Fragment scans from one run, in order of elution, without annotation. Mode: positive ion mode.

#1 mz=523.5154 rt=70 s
150.928:718 253.049:60 282.081:55 496.521:198 503.331:119 506.115:397 513.460:999

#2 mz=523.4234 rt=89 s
164.991:999 191.116:705 218.928:531 237.148:415 268.146:110 279.991:501 297.022:260 299.047:138 300.273:156 313.991:190 336.892:230 396.364:147 462.081:192 480.021:108 504.361:71 505.366:383

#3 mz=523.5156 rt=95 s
165.116:253 242.150:339 279.048:75 280.209:799 282.048:85 294.928:262 296.115:161 310.740:247 330.928:86 400.927:163 489.021:190 495.677:156 503.678:328 504.334:999

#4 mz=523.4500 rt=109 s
257.115:395 272.239:119 297.053:357 300.059:779 311.990:770 338.991:999 357.428:222 449.928:518 481.829:62 505.431:496 505.600:114

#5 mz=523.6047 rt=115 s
150.928:873 241.053:153 299.178:522 300.022:999 504.386:722 507.178:467

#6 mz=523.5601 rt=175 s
253.767:126 269.209:999 283.991:992 299.022:382 357.864:347 420.740:406 481.021:369 495.605:55 503.958:205 504.161:88 504.396:378

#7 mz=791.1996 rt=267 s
267.964:302 304.959:374 318.991:638 333.866:520 391.709:423 405.866:999 406.898:831 469.833:308 511.053:326 519.990:291 535.272:241 537.334:801 538.053:469 548.241:503 591.928:242 612.147:563 660.147:681 664.085:481 670.929:800 684.243:511 710.022:229 727.053:649 745.240:241 746.688:582 772.240:420 773.304:906 788.495:604 789.370:220

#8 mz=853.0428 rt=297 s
380.130:25 398.179:264 399.156:112 706.425:999 706.746:30 707.399:807 707.593:57 708.448:203 709.415:65

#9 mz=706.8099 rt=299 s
380.152:39 381.143:20 398.122:573 399.208:116 560.265:999 561.258:362 562.213:65

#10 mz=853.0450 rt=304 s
380.170:30 398.171:338 399.053:86 399.191:20 400.041:22 427.106:29 457.062:21 528.772:21 560.255:34 706.429:999 706.765:27 707.404:883 708.398:351 708.667:30 709.258:20 709.461:37 748.305:32 831.428:25 834.898:32 851.180:21

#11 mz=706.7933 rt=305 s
340.808:23 366.110:37 380.107:44 398.132:421 398.474:28 399.132:241 560.281:999 560.652:28 561.249:379 562.270:86 563.308:27 647.065:23

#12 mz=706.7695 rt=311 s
197.178:78 292.897:46 296.834:66 338.897:195 339.124:70 340.146:58 381.087:181 384.147:123 398.180:393 399.036:190 424.960:110 467.397:166 468.209:70 476.845:49 517.929:48 549.615:80 560.299:999 561.370:646 571.053:69 585.272:85 632.178:46 648.116:241 658.178:138 661.896:67 686.929:46 687.120:84 688.440:155 690.709:46

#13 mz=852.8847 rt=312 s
344.865:48 380.108:82 384.834:45 398.173:284 400.127:67 514.147:94 560.272:63 633.927:49 706.446:999 707.377:599 707.569:57 707.848:85 708.373:227 709.402:108 721.397:69 722.022:62 751.865:85 776.711:44 779.991:83 793.366:113 803.553:83 814.054:48 814.834:56 817.178:140 817.896:45 832.772:79 833.117:64 835.333:78

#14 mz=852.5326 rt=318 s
398.204:440 398.897:128 399.430:202 645.803:132 705.407:231 706.303:999 706.502:540 707.386:941 708.223:146 708.371:128 718.459:157 718.872:95 741.191:133 765.335:150 770.147:123 784.179:120 790.244:438 797.053:135 800.371:149 807.933:138 816.994:242 819.303:98 833.898:131 835.146:124 835.423:311 836.022:218 850.348:146 850.546:346

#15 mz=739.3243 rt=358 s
219.022:123 342.889:165 432.763:171 464.856:273 468.882:207 480.866:134 487.210:127 532.868:151 540.957:129 548.937:158 550.907:162 559.095:576 559.837:243 560.117:240 576.973:999 577.141:134 577.915:166 591.182:267 595.014:920 595.984:184 612.964:252 685.190:242 696.303:125 703.111:433 704.155:133 720.108:152 721.088:865 722.087:250

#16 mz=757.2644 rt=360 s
299.866:432 325.928:420 342.929:888 360.804:639 408.772:577 465.960:513 482.803:979 528.835:685 566.116:597 570.147:550 576.928:588 577.157:451 594.241:530 601.273:999 624.053:470 640.961:446 651.991:750 680.283:466 696.931:467 697.245:415 708.415:565 711.209:591 721.679:598 737.429:452 738.918:919 739.112:569 740.243:661 755.241:652

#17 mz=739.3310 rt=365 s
253.991:584 337.021:136 404.166:59 434.905:617 452.865:260 466.895:165 478.091:790 494.743:623 508.954:87 560.240:485 593.039:270 593.521:227 599.431:999 623.272:570 638.084:406 664.241:521 693.084:974 695.174:140 699.146:398 701.117:878 701.892:113 703.241:250 719.899:426 720.772:331 721.040:95 721.357:445 722.209:727 724.273:612

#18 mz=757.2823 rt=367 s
244.959:290 247.865:176 271.034:445 382.708:216 414.180:223 431.241:999 440.084:363 444.022:624 482.736:105 489.596:123 496.084:855 531.679:799 641.053:673 643.147:314 673.896:260 675.799:91 681.989:253 695.210:270 708.366:685 709.343:120 719.168:625 720.396:433 722.461:512 738.251:780 738.710:390 739.085:398 740.136:368 757.271:213

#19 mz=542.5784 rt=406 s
242.960:22 267.897:21 283.184:127 283.899:30 284.960:30 355.399:31 361.091:187 361.952:54 368.053:29 368.990:27 393.942:37 401.118:21 480.991:20 495.777:33 506.181:255 507.205:103 521.117:63 524.206:999 524.523:37 525.194:316 526.223:119

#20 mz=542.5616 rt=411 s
283.044:199 284.027:70 361.022:258 362.015:43 362.183:43 362.978:53 387.093:64 388.094:56 401.063:35 403.937:20 506.132:301 507.153:32 508.226:30 524.153:999 524.395:121 525.225:423 526.011:40 526.255:76 527.244:24

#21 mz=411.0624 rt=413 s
287.084:174 361.678:227 365.986:72 391.087:147 392.116:232 393.008:999 394.298:45

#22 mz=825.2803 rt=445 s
411.059:515 412.082:53 436.944:999 437.952:165

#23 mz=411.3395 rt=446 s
182.959:28 318.906:300 319.087:165 319.990:142 320.195:29 337.990:81 351.897:71 389.084:157 392.952:999 393.142:364 394.105:563

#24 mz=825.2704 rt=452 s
408.928:40 410.148:44 411.110:999 412.067:54 436.933:541 437.039:96 437.968:247 464.866:75 492.929:70 600.930:40 604.178:36 616.053:35 618.212:38 629.928:40 644.178:45 703.553:43 704.241:59 732.522:50 735.522:41 737.147:51 743.338:49 749.209:40 762.461:41 763.616:56 779.113:56 805.924:58 806.220:55 807.651:59

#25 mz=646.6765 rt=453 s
243.959:224 276.865:440 282.959:394 331.948:506 333.028:267 333.960:999 349.779:394 374.959:230 390.119:434 432.897:284 452.117:414 460.834:237 529.084:284 532.053:411 547.990:501 558.178:286 568.210:643 578.771:247 593.306:310 600.114:578 611.803:521 613.962:280 617.366:410 618.365:341 627.181:709 627.500:293 628.109:378 628.554:370

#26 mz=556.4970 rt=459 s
260.084:163 274.022:73 274.897:91 281.928:278 282.987:403 284.057:83 284.928:147 334.991:54 361.033:302 362.038:100 367.027:59 368.835:85 387.152:209 421.992:143 439.334:66 506.102:456 507.114:320 510.179:91 512.991:85 516.819:85 519.179:56 522.596:133 524.179:999 524.299:120 525.221:344 526.147:64 538.202:972 539.194:679

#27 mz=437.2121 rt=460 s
168.927:36 214.959:30 228.805:116 242.866:24 255.022:25 302.887:999 303.855:148 350.183:36 354.959:45 392.178:24 409.053:39 418.777:79 418.941:34

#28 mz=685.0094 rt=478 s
351.005:778 351.986:353 352.989:550 353.966:150 368.970:999 369.982:269 370.982:623 372.002:127 389.887:127 393.457:133 405.190:137 425.989:197 427.034:193 427.958:155 428.244:114 519.220:104 536.146:284 537.127:986 538.089:150 554.153:251 555.148:159 557.176:130 647.248:347 665.285:862 666.247:313 667.244:345 667.403:102 668.292:199

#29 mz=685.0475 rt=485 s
200.897:609 230.928:410 268.054:999 270.112:682 272.187:435 308.897:718 321.084:630 333.991:542 368.804:387 390.846:811 391.459:497 462.866:519 502.709:544 514.023:609 523.960:417 528.136:567 586.334:712 600.803:541 626.491:662 640.219:635 646.974:391 649.267:454 653.928:399 655.215:548 665.291:510 666.172:750 667.300:641 669.273:709

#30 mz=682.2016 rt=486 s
268.140:999 292.991:108 331.946:96 350.913:86 369.027:167 370.760:162 390.940:91 396.991:93 425.087:140 461.772:96 478.950:105 479.978:397 487.990:121 491.915:145 495.835:107 497.959:112 519.109:221 527.072:295 582.897:120 594.084:81 598.836:92 629.255:120 647.318:324 649.116:85 662.273:112 663.276:270 664.264:200 665.324:141

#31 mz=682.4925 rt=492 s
276.772:33 311.085:34 333.073:33 333.944:102 334.772:34 350.772:52 352.044:73 369.001:78 478.102:40 495.071:60 499.085:45 511.104:33 513.062:999 513.990:169 515.054:37 526.976:44 548.118:39 630.195:52 646.169:164 647.234:219 647.410:43 648.385:34 663.287:84 664.418:45 665.040:67 665.281:80 665.930:33 666.342:102

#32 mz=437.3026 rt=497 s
209.989:67 236.954:20 302.930:999 303.962:335 391.177:40 391.958:69 417.021:113 418.021:68

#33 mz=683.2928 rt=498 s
268.084:621 325.744:565 349.090:515 387.846:417 469.866:391 480.147:304 513.005:795 524.053:256 536.019:638 548.145:999 550.210:291 558.522:536 584.490:347 597.804:254 599.803:254 602.929:537 619.210:306 623.222:466 633.085:769 635.615:361 641.715:259 645.159:798 650.308:395 664.021:434 664.586:864 665.187:299 666.147:264 681.333:413

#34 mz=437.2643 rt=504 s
293.110:41 303.033:999 303.861:32 332.957:72 388.960:176 416.960:228 418.053:282

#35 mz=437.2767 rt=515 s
268.803:406 270.924:121 302.921:999 306.053:262 353.178:464 364.115:313 373.204:81 393.042:45 393.833:174 407.020:155 423.272:351

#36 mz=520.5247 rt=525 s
183.999:999 184.920:23 277.959:32 347.991:47 387.865:27 437.991:26 469.368:21 502.129:791 503.217:237 504.382:22

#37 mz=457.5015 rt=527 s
136.085:73 156.867:61 158.009:150 158.926:25 182.896:32 184.008:83 202.013:273 203.018:65 212.896:28 226.147:45 281.844:49 302.928:38 312.959:48 316.147:37 338.022:43 356.270:21 368.061:123 380.171:420 381.085:41 398.101:999 399.109:157 410.958:29 428.990:43 437.028:38 440.195:90

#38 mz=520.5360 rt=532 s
183.936:270 296.116:37 304.928:46 349.022:37 353.022:41 355.834:29 358.147:46 364.930:89 387.061:54 405.897:68 411.053:42 432.929:41 435.272:35 436.871:335 437.045:127 437.974:52 438.935:89 439.923:37 460.116:63 478.766:44 480.966:61 495.304:80 501.154:87 502.169:999 502.686:30 503.148:306 504.013:40 504.238:84

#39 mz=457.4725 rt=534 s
202.169:596 291.053:567 312.990:118 318.895:182 354.928:671 372.991:369 393.654:32 396.042:735 398.033:999 398.204:566 423.178:595 425.007:347 426.116:243 428.136:26 438.021:440

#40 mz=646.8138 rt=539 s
249.870:30 263.991:39 318.042:38 319.055:411 320.139:33 331.946:140 332.930:37 333.982:718 334.999:141 335.964:26 347.949:21 349.021:51 349.978:241 351.070:999 352.094:55 353.034:30 535.042:25 610.230:65 611.139:40 627.177:45 627.646:21 628.202:331 629.182:154 629.338:37 630.207:42

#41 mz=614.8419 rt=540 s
318.065:120 319.069:999 320.050:119

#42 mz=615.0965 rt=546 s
318.082:338 319.064:999 320.068:186

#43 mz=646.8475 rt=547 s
282.929:211 288.022:174 318.997:511 332.117:250 347.054:308 350.032:192 351.053:999 351.845:168 352.104:138 352.866:155 380.834:192 424.053:203 435.209:133 441.044:359 449.021:163 456.303:133 559.249:321 560.335:194 562.148:184 588.370:162 600.803:166 612.224:406 628.135:597 628.469:138 629.203:721 629.612:226 630.151:370 630.699:207

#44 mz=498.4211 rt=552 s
236.000:148 480.189:999 481.174:310 482.213:33

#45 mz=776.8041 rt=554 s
318.054:345 359.003:408 362.070:475 390.991:192 403.084:207 420.953:418 480.074:356 481.062:784 519.011:270 600.209:240 615.303:273 631.148:432 632.328:267 645.479:261 649.303:234 659.283:441 678.053:274 693.301:268 693.933:214 739.055:219 740.538:210 745.489:386 750.342:256 751.647:350 757.899:184 758.451:999 759.458:711 765.244:241

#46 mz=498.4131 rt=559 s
185.897:32 235.990:134 237.052:20 294.866:55 356.084:54 417.105:115 427.928:33 436.209:68 437.240:86 461.116:80 478.359:68 479.199:78 480.200:999 481.228:268 482.020:21 482.276:33

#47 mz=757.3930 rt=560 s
226.959:361 340.209:274 353.037:344 382.990:339 404.991:327 407.022:231 411.240:259 456.892:219 507.150:246 527.959:239 576.443:295 577.493:810 645.164:207 658.147:251 681.345:258 685.183:402 698.258:278 699.374:279 713.368:254 733.960:228 737.287:256 737.870:270 738.141:352 738.461:999 738.672:541 739.288:295 739.517:560 740.712:222

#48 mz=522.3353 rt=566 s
183.979:999 192.866:44 210.803:26 215.052:22 333.897:29 359.959:23 363.959:52 417.126:62 424.956:100 432.960:29 433.202:128 434.076:49 435.022:47 436.992:71 438.832:122 438.999:76 439.711:35 440.984:31 461.139:60 465.021:25 487.900:20 491.334:42 502.366:22 504.120:838 505.141:203

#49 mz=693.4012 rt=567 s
341.179:320 355.866:422 356.985:343 397.211:531 405.959:416 415.022:374 428.865:509 436.991:314 447.210:442 447.991:308 449.116:748 455.305:723 468.866:367 527.965:333 531.994:683 535.147:309 551.422:384 552.303:359 560.655:379 579.928:316 630.178:323 634.278:321 673.336:320 674.223:999 675.115:829 675.336:692 675.558:350 682.522:810

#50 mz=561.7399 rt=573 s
241.053:186 275.123:330 286.960:305 290.303:293 301.144:364 320.399:187 321.179:302 362.147:218 387.261:271 392.835:229 399.072:453 413.106:246 414.090:217 427.110:346 431.087:362 431.314:527 432.186:364 433.208:546 435.158:250 445.217:441 449.174:291 496.101:218 525.208:640 525.433:999 526.343:808 543.244:604 543.459:556 544.224:227

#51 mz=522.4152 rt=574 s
183.959:260 184.959:30 207.147:29 299.774:23 300.991:53 315.053:75 320.991:29 339.115:24 394.117:32 400.817:60 423.115:25 432.960:51 438.992:207 439.943:145 441.184:28 450.398:57 463.741:57 466.896:26 493.959:82 504.172:999 505.114:298 506.334:34 507.334:31 520.219:29

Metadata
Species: Fungi
Mass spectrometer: amaZon X
Study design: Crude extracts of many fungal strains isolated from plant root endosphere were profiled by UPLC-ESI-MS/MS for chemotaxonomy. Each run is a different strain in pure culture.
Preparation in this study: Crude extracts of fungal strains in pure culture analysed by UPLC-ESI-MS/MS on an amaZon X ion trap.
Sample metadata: setting: root endosphere isolate; material: crude extract of pure fungal culture; method: UPLC-ESI-MS/MS, amaZon X
Title: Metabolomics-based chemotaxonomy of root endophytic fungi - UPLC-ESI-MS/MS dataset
